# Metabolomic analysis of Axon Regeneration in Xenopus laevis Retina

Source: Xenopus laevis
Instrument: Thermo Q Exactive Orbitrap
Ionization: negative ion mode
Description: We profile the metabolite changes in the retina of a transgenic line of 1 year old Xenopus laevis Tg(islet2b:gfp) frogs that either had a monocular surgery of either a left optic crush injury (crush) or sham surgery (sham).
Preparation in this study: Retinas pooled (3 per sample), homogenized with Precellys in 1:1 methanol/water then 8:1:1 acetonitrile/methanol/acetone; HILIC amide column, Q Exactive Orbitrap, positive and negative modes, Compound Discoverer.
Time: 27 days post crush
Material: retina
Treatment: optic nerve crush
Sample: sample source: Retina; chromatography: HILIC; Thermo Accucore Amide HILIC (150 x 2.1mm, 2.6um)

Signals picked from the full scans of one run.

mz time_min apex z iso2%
117.018 1.04 4.9e3 - -
156.996 1.04 4.9e3 - -
181.899 1.04 4.8e3 - -
394.891 1.04 4.6e3 - -
118.930 1.04 4.6e3 - -
194.924 1.04 4.5e3 - -
191.928 1.04 4.5e3 - -
520.910 1.04 4.5e3 - -
468.897 1.04 4.3e3 - -
204.791 1.04 4.2e3 - -
247.890 1.04 4.2e3 - -
181.876 1.04 4.1e3 - -
161.875 1.04 4.1e3 - -
114.935 1.04 4.0e3 - -
386.841 1.04 4.0e3 - -
789.455 1.04 3.9e3 - -
228.798 1.04 3.9e3 - -
204.859 1.04 3.8e3 - -
179.877 1.04 3.7e3 - -
122.975 1.04 3.7e3 - -
211.830 1.04 3.7e3 - -
125.872 1.04 3.6e3 - -
339.808 1.04 3.6e3 - -
173.867 1.04 3.3e3 - -
305.776 1.04 3.3e3 - -
338.859 1.04 3.1e3 - -
265.851 1.04 3.0e3 - -
334.864 1.04 2.9e3 - -
260.916 1.04 2.9e3 - -
324.835 1.04 2.8e3 - -
252.778 1.04 2.6e3 - -
404.846 1.04 2.6e3 - -
82.971 1.06 4.6e4 - -
107.993 1.06 1.8e4 - -
144.991 1.06 1.5e4 - -
126.904 1.06 1.0e4 - -
158.846 1.08 4.9e4 - -
160.843 1.08 3.9e4 - -
243.755 1.11 3.0e3 - -
193.815 1.13 3.4e4 - -
68.994 1.13 3.1e4 - -
203.798 1.13 6.4e3 - -
139.001 1.15 1.3e4 - -
170.870 1.16 3.6e4 - -
208.851 1.16 3.1e3 - -
212.884 1.20 4.4e3 - -
92.006 1.22 4.1e4 - -
159.869 1.22 4.0e4 - -
170.870 1.22 3.8e4 - -
82.971 1.22 3.3e4 - -
102.956 1.22 8.1e3 - -
82.953 1.22 7.7e3 - -
256.049 1.22 3.4e3 - -
212.884 1.25 6.7e3 - -
237.886 1.27 7.5e3 - -
123.910 1.29 4.7e3 - -
115.002 1.29 3.5e3 - -
180.972 1.30 5.4e4 - -
180.899 1.30 5.4e4 - -
207.918 1.30 5.2e4 - -
218.093 1.30 5.0e4 - -
186.897 1.30 4.6e4 - -
189.931 1.30 4.2e4 - -
146.938 1.30 4.0e4 - -
137.008 1.30 3.9e4 - -
136.861 1.30 3.5e4 - -
244.807 1.30 3.4e4 - -
248.960 1.30 3.4e4 - -
246.805 1.30 3.1e4 - -
159.878 1.30 2.8e4 - -
141.867 1.30 2.8e4 - -
255.770 1.30 2.7e4 - -
128.958 1.30 2.7e4 - -
253.773 1.30 2.6e4 - -
421.227 1.30 2.6e4 - -
226.978 1.30 2.5e4 - -
139.001 1.30 2.2e4 - -
235.926 1.30 2.0e4 - -
143.864 1.30 2.0e4 - -
247.810 1.30 1.7e4 - -
161.875 1.30 1.7e4 - -
316.948 1.30 1.7e4 - -
182.896 1.30 1.6e4 - -
258.916 1.30 1.5e4 - -
188.894 1.30 1.5e4 - -
105.959 1.30 1.5e4 - -
121.912 1.30 1.4e4 - -
265.877 1.30 1.3e4 - -
255.822 1.30 1.3e4 - -
276.779 1.30 1.3e4 - -
257.819 1.30 1.2e4 - -
179.902 1.30 1.2e4 - -
257.768 1.30 1.2e4 - -
188.932 1.30 1.2e4 - -
119.946 1.30 1.2e4 - -
328.128 1.30 1.1e4 1 -
208.871 1.30 1.1e4 - -
206.921 1.30 1.1e4 - -
336.859 1.30 1.1e4 - -
179.879 1.30 1.1e4 - -
